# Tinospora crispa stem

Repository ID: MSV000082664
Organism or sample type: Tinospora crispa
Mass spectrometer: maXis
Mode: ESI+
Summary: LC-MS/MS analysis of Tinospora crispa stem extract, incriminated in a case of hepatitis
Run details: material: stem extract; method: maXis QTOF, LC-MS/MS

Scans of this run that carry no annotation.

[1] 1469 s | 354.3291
98.9710	36
99.0610	53
111.0615	33
113.0778	90
116.0521	100
117.0731	55
127.0956	35
132.9726	30
161.0964	27
174.9054	34
177.9768	39
194.1328	31
210.0111	31
225.9747	26
226.8683	26
266.9067	38
295.1914	31
315.0692	31

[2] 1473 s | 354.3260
98.0480	34
99.0631	63
101.0411	73
110.9753	33
113.0777	100
115.0599	27
124.0726	25
125.0226	32
128.1198	39
135.0856	52
145.1013	30
203.1393	26
237.9513	28
270.9320	31
276.8984	28
300.9888	29
312.1222	28
331.0363	29

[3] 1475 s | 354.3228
97.0470	85
99.0633	100
113.0787	71
127.0904	41
131.0470	30
137.1334	42
160.9901	37
194.8426	32
196.0846	41
222.1427	32
241.1196	33
268.8211	35
288.2485	33
289.1676	31
290.8778	38
293.2612	33
312.0785	35
318.7443	30

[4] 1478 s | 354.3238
95.0848	23
96.9374	28
98.0480	20
99.0635	100
104.9978	31
111.0597	47
114.0761	22
116.0540	24
116.9300	22
140.9865	20
145.1033	31
157.1054	25
186.8269	41
194.8606	21
205.0374	24
258.9102	20
284.8937	23
308.7643	24

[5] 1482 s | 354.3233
99.0615	100
101.0413	36
113.0769	35
114.0757	18
130.9827	19
140.0741	21
141.1068	20
143.9956	22
165.8778	23
184.8320	19
192.0061	20
219.1010	22
230.8923	20
264.9057	30
291.1112	19
291.8422	19
308.2057	29
352.2873	21

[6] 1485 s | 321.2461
95.0864	21
101.9479	18
116.0513	18
117.9782	19
121.0152	41
135.0298	100
137.0081	41
151.0226	24
152.9990	21
169.0344	41
171.0145	30
185.0293	17
207.8744	17
229.1907	17
230.1017	19
265.0909	20
308.2173	20
319.2225	17

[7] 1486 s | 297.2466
93.0706	54
95.0883	37
97.0983	26
103.0757	58
107.0858	38
111.1169	32
115.0118	29
115.9642	35
116.0519	100
116.9690	26
121.1016	80
123.1154	27
135.1168	74
143.0918	26
144.9963	25
148.0242	49
187.0066	27
242.1428	53

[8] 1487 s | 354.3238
97.0452	36
99.0623	100
100.0245	25
101.0415	65
101.0592	20
109.0282	19
113.0777	99
115.0581	25
119.0662	21
131.0888	25
151.1482	25
183.0685	24
233.1113	26
241.8257	19
244.9288	23
251.1216	23
280.8100	21
299.2987	27

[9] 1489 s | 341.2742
97.0987	63
103.0742	100
111.9790	62
129.0706	57
132.9307	50
135.1185	43
141.9951	49
166.9956	50
168.0872	46
178.1565	60
205.9205	49
215.0747	43
237.2240	47
256.8150	43
271.8979	47
300.9170	50
301.3006	53
339.2462	56

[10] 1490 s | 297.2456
93.0698	14
103.0752	72
105.0664	12
114.0372	15
116.0517	100
121.0999	21
137.0908	12
148.0255	49
153.1255	17
155.0109	13
156.8933	14
176.9379	13
179.1431	23
185.0493	12
191.9052	12
270.9442	13
286.8675	12
295.2808	13

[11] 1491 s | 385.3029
101.0422	100
117.0724	56
147.0842	47
157.0320	56
167.0559	47
174.8732	58
188.8233	56
195.9456	48
209.1907	50
229.9283	53
232.0549	50
244.0765	53
255.1271	50
260.9279	58
285.1759	52
287.1762	63
319.1226	63
373.2189	68

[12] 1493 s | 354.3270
111.0619	24
112.0621	25
113.0778	100
116.0531	36
117.0726	26
131.0841	29
136.8808	19
141.0890	20
172.9018	20
179.1381	25
183.1562	20
225.8441	21
235.8456	24
242.9777	19
277.1437	20
313.8072	23
314.2939	20
317.1665	19

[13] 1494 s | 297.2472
93.0695	37
95.0850	39
96.0022	42
97.0649	29
99.0826	35
106.0670	28
107.0822	27
116.0552	35
117.0588	35
121.1006	100
132.9572	34
148.0241	78
161.0921	58
183.9100	30
184.8307	31
185.0633	32
194.9353	37
215.0943	34

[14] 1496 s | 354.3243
99.0618	100
100.0677	35
101.0418	40
113.0788	46
116.0519	29
117.0710	23
127.0929	60
133.9618	22
139.0386	25
153.0215	24
200.9398	26
214.8664	24
223.9818	23
268.9041	29
271.1574	24
277.0523	26
295.2895	27
311.1892	22

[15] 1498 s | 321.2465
113.9638	22
121.0143	64
135.0274	100
136.0305	31
137.0080	58
151.0219	48
152.0234	27
153.0062	66
153.0372	39
159.0099	25
169.0352	63
183.9700	24
184.9410	24
205.1662	29
240.8605	26
257.1435	23
292.1098	23
319.2235	22
